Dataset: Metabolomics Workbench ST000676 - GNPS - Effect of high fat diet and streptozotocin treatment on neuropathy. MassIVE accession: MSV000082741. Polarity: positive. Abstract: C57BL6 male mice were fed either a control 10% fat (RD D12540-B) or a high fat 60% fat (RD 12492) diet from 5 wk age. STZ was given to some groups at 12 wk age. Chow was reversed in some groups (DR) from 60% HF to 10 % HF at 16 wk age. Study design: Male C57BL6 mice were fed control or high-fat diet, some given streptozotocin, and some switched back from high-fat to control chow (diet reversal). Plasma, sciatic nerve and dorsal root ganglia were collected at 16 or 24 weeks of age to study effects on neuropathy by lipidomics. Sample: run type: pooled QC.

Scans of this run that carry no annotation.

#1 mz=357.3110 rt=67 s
59.062|100 / 119.088|5
129.067|6 / 172.129|5
227.041|7 / 228.047|18
256.965|18 / 283.101|6
284.112|23 / 340.175|42
340.254|5 / 341.080|5
341.102|28 / 357.311|83

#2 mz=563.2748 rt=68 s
59.062|7 / 149.096|1
268.172|2 / 423.121|1
459.170|1 / 459.185|2
503.216|4 / 503.277|3
503.302|6 / 525.296|1
527.272|2 / 527.304|1
546.207|2 / 563.274|100

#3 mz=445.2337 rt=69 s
59.062|14 / 120.088|1
147.113|1 / 263.244|1
385.280|1 / 386.209|1
410.333|1 / 427.339|2
428.201|2 / 428.222|3
428.299|1 / 445.235|100

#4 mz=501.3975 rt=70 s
59.062|100 / 119.085|24
360.264|7 / 415.215|16
419.177|70 / 448.379|11
465.371|8 / 465.394|8
466.359|8 / 466.384|8
483.279|8 / 483.377|9
484.223|6 / 484.253|12

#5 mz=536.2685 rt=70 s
105.070|12 / 223.167|11
277.215|15 / 279.127|14
389.276|9 / 393.092|24
399.177|13 / 449.150|24
483.387|15 / 501.395|72
518.377|9 / 519.239|100
519.399|27 / 536.265|71

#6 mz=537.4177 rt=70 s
123.093|11 / 223.169|10
278.227|9 / 280.229|10
389.344|10 / 466.378|10
501.393|20 / 502.396|54
519.406|38 / 520.240|58
520.270|9 / 520.402|11
520.428|10 / 537.413|100

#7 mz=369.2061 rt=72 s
59.064|26 / 88.110|18
119.085|100 / 161.129|19
173.094|19 / 173.130|61
184.175|60 / 219.137|22
251.144|31 / 266.972|44
301.140|25 / 301.162|47
333.275|27 / 352.287|41

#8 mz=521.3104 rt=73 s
86.097|3 / 104.107|14
105.110|4 / 125.000|5
166.061|1 / 184.073|100
185.076|31 / 258.110|2
338.277|3 / 444.259|2
503.333|41 / 519.685|3

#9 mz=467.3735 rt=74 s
279.230|7 / 291.234|6
333.274|9 / 389.336|17
403.345|10 / 403.372|7
407.166|5 / 413.335|13
413.354|11 / 414.335|7
431.356|51 / 432.321|13
449.362|44 / 467.370|100

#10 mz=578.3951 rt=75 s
104.107|2 / 184.072|14
502.329|7 / 520.340|100
578.394|14

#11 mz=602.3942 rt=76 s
104.106|2 / 184.072|11
526.328|5 / 542.325|1
544.340|100 / 602.393|19

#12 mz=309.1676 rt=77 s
105.069|5 / 131.086|5
133.065|79 / 144.092|8
157.099|6 / 159.082|7
159.119|33 / 162.946|9
184.069|5 / 187.107|16
231.102|100 / 249.110|40
249.124|14 / 292.261|12

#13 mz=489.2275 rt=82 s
59.063|27 / 119.085|8
120.089|4 / 135.080|3
282.141|2 / 415.207|2
416.217|14 / 418.375|4
436.374|2 / 454.392|2
471.349|3 / 472.279|19
472.318|3 / 489.227|100

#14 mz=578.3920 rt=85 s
104.107|2 / 184.073|10
502.330|7 / 518.323|1
520.342|100 / 561.278|1
578.396|14

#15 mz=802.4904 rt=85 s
483.244|13 / 483.270|4
484.248|7 / 507.250|3
518.316|9 / 520.329|11
542.322|100 / 543.327|44
544.334|4 / 558.307|8
566.313|7 / 566.338|4
567.328|8 / 802.485|75

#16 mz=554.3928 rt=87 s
184.073|34 / 413.267|2
478.328|4 / 496.340|100
501.393|1 / 519.404|3
537.416|2 / 554.390|19

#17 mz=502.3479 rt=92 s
104.107|2 / 161.019|1
177.110|1 / 291.232|1
313.275|4 / 319.287|1
359.207|3 / 361.278|4
399.251|3 / 443.272|28
484.285|4 / 485.288|2
485.349|9 / 502.351|100

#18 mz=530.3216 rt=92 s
245.231|4 / 261.202|4
263.237|4 / 281.247|11
317.272|9 / 389.269|28
459.247|5 / 471.243|17
471.267|4 / 477.385|4
495.405|4 / 513.410|7
518.329|7 / 530.315|100

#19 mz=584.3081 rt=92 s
104.108|4 / 184.073|8
185.078|2 / 421.233|8
479.338|3 / 496.340|19
497.342|79 / 518.321|2
524.331|4 / 525.240|12
531.441|1 / 549.443|2
566.419|1 / 584.312|100

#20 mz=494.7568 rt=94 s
85.110|15 / 184.077|100
441.379|35 / 454.209|36
459.350|67 / 459.395|18
476.228|73 / 476.325|73
476.361|27 / 476.381|41
477.352|37 / 477.379|18
477.405|27 / 478.324|50

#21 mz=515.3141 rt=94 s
104.108|9 / 162.947|2
240.102|2 / 313.273|4
359.181|1 / 419.189|2
419.250|1 / 431.191|4
475.210|1 / 478.265|4
478.332|12 / 479.342|1
485.777|6 / 515.314|100

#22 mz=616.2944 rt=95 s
104.107|4 / 203.011|4
262.084|4 / 453.171|6
459.247|14 / 475.229|14
513.177|4 / 513.196|6
513.216|5 / 518.325|56
534.297|87 / 556.273|7
557.158|13 / 616.297|100

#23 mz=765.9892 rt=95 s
104.108|2 / 459.249|21
460.253|2 / 518.323|100
519.329|8 / 534.294|1
765.985|24

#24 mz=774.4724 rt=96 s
104.107|6 / 459.247|12
475.215|9 / 476.237|9
496.336|17 / 518.322|39
519.306|6 / 519.328|9
534.297|100 / 535.302|52
536.309|7 / 611.168|10
714.389|6 / 774.478|39

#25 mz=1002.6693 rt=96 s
104.106|1 / 459.246|2
478.322|1 / 496.335|13
497.345|2 / 510.353|1
518.322|10 / 519.322|1
534.295|8 / 754.988|1
991.672|48 / 992.677|10
999.458|1 / 1002.657|100

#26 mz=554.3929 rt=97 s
104.108|3 / 184.073|13
478.329|9 / 496.340|100
554.394|14

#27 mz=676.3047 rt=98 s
184.072|2 / 203.008|2
262.082|4 / 304.025|1
360.047|1 / 496.331|1
513.191|24 / 518.324|4
534.293|1 / 556.273|1
616.175|31 / 616.288|100
676.301|4

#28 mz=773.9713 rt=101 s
104.106|4 / 459.245|10
460.260|2 / 475.222|9
496.338|7 / 515.309|1
518.322|42 / 519.323|9
534.297|100 / 535.296|7
611.167|3 / 714.257|1
773.972|19

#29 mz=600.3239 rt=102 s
89.061|5 / 104.108|4
133.086|11 / 177.112|7
221.139|3 / 327.200|2
371.231|2 / 415.253|43
437.202|22 / 459.249|35
518.321|100 / 540.304|13
583.442|17 / 600.323|87

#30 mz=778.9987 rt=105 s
104.107|3 / 313.280|2
459.247|25 / 485.261|9
485.279|3 / 518.322|100
519.321|12 / 544.338|49
545.325|2 / 616.193|3
617.198|5 / 719.269|4
719.298|4 / 778.999|50

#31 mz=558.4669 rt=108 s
127.111|5 / 189.163|13
207.174|16 / 225.186|11
245.225|8 / 263.235|18
281.247|100 / 299.259|32
317.269|75 / 487.414|8
505.421|25 / 523.435|80
541.443|84 / 558.463|90

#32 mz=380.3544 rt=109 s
89.061|17 / 102.128|7
107.070|1 / 133.086|18
151.096|4 / 177.112|6
195.123|100 / 362.162|1
363.312|74

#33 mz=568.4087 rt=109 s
184.073|24 / 465.216|1
481.351|1 / 492.343|4
509.260|4 / 510.358|100
523.370|2 / 533.444|1
568.409|17

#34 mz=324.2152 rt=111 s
57.070|3 / 99.041|3
121.033|11 / 149.023|100
197.112|14 / 205.083|24
279.147|17 / 279.161|21
279.167|17 / 289.160|11
306.209|23 / 307.197|56
307.210|41 / 307.247|23

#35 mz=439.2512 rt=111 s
133.065|8 / 135.081|10
149.097|4 / 159.117|5
161.130|3 / 207.102|7
263.132|8 / 305.169|4
319.195|50 / 327.285|11
379.218|14 / 404.323|4
422.341|4 / 439.247|100

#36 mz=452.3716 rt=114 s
60.082|2 / 85.031|3
107.085|1 / 137.139|1
163.152|2 / 279.231|3
305.246|2 / 389.335|11
389.367|2 / 399.326|3
417.337|16 / 435.336|9
435.372|4 / 452.374|100

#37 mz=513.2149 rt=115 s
104.108|3 / 184.074|11
185.077|7 / 186.076|9
329.296|2 / 432.388|3
442.371|3 / 457.150|100
460.385|4 / 478.400|6
495.349|7 / 495.368|4
496.407|10 / 513.215|42

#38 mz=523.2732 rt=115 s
59.062|4 / 86.097|3
104.107|23 / 105.111|6
124.999|5 / 184.073|100
185.076|30 / 258.109|3
340.293|5 / 446.275|3
505.348|62 / 521.698|5

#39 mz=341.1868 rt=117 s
152.060|3 / 174.986|1
182.074|1 / 189.161|1
228.105|1 / 229.037|1
281.248|1 / 296.294|3
323.189|2 / 323.227|2
323.294|2 / 324.252|1
341.185|100

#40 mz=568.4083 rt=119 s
104.108|2 / 184.073|11
492.347|7 / 510.356|100
568.411|16

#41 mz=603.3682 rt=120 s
101.107|2 / 301.103|2
301.141|36 / 311.230|2
324.221|4 / 325.212|100
437.208|2 / 477.219|6
517.178|2 / 545.329|7
550.453|3 / 568.460|5
583.438|3 / 601.428|3

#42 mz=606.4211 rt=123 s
104.108|3 / 184.074|8
473.260|3 / 487.273|3
489.237|3 / 524.369|3
532.338|8 / 548.308|4
548.372|100 / 553.416|3
571.347|3 / 571.435|9
589.431|3 / 606.428|34

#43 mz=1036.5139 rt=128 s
119.085|3 / 263.126|2
307.116|2 / 397.201|6
411.181|3 / 489.219|1
506.362|2 / 531.273|100
547.268|3 / 548.300|49
1036.513|40

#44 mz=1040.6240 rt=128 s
184.073|1 / 492.346|2
508.375|9 / 509.376|14
510.356|100 / 532.273|2
533.277|2 / 534.281|2
546.357|1 / 548.302|1
549.304|1 / 553.255|5
1040.628|39

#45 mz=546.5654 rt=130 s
59.063|4 / 146.981|18
285.280|2 / 341.306|29
363.287|2 / 487.278|100
529.370|2

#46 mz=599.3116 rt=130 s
69.046|8 / 111.090|2
119.085|10 / 133.062|1
219.175|4 / 243.101|2
263.129|6 / 307.112|3
397.203|7 / 411.182|4
470.223|2 / 531.276|65
581.458|2 / 599.312|100

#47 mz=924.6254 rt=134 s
195.122|19 / 377.323|57
394.353|100 / 435.384|1
531.272|3 / 548.294|2
924.616|21

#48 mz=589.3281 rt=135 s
59.063|35 / 119.085|1
531.276|3 / 587.456|3
589.327|100

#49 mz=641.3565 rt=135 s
111.092|39 / 301.145|4
383.956|3 / 524.370|11
540.380|3 / 547.356|6
581.345|9 / 583.250|4
606.479|9 / 623.424|8
623.477|4 / 624.466|3
624.498|3 / 641.355|100

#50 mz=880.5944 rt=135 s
119.087|5 / 151.096|4
333.300|4 / 350.326|7
397.207|5 / 487.278|3
531.275|100 / 546.345|4
546.373|2 / 548.302|45
624.346|3 / 820.561|22
863.563|2 / 880.588|32

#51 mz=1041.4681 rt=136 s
487.279|1 / 510.345|2
510.368|3 / 511.362|5
518.326|1 / 546.357|7
547.340|1 / 547.363|5
553.253|100 / 554.264|1
555.266|2 / 562.318|2
981.549|2 / 1041.476|65

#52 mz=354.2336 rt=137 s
103.076|2 / 170.998|1
175.136|3 / 295.195|100
313.168|2 / 313.193|1
313.211|8 / 336.223|10
336.323|2 / 337.230|2
337.245|2 / 354.235|24

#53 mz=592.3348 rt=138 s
59.062|6 / 277.220|4
279.228|8 / 295.194|80
340.254|5 / 441.383|5
461.362|6 / 521.429|6
534.391|8 / 539.453|6
551.436|100 / 557.456|56
575.471|38 / 592.339|82

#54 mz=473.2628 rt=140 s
59.062|14 / 295.191|2
455.287|1 / 455.364|2
456.297|1 / 473.265|100

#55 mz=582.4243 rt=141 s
104.107|2 / 184.073|10
506.362|8 / 524.372|100
582.426|15

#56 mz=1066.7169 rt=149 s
104.106|1 / 487.280|1
524.373|1 / 538.387|1
546.353|11 / 547.357|1
548.359|1 / 562.325|1
805.027|2 / 805.527|1
982.591|1 / 1047.734|2
1063.299|1 / 1066.708|100

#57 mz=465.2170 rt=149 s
197.073|6 / 220.125|31
223.147|16 / 225.065|7
235.148|100 / 236.152|5
237.162|18 / 281.109|10
313.142|7 / 331.147|82
361.203|10 / 405.216|9
430.347|7 / 448.359|6

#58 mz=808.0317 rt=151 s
184.071|6 / 487.279|21
488.283|11 / 543.339|5
546.354|100 / 547.366|9
659.303|8 / 721.489|6
747.470|6 / 748.404|20
748.456|5 / 749.411|6
777.938|5 / 791.377|9

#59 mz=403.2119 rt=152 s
59.063|2 / 301.137|1
302.138|1 / 321.210|95
339.223|5 / 343.201|17
343.318|1 / 362.236|12
386.339|1 / 403.215|100

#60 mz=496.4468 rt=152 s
89.060|13 / 133.086|23
177.112|12 / 184.073|4
195.122|3 / 221.137|2
239.149|4 / 283.175|100
478.332|1 / 479.393|38
494.842|1
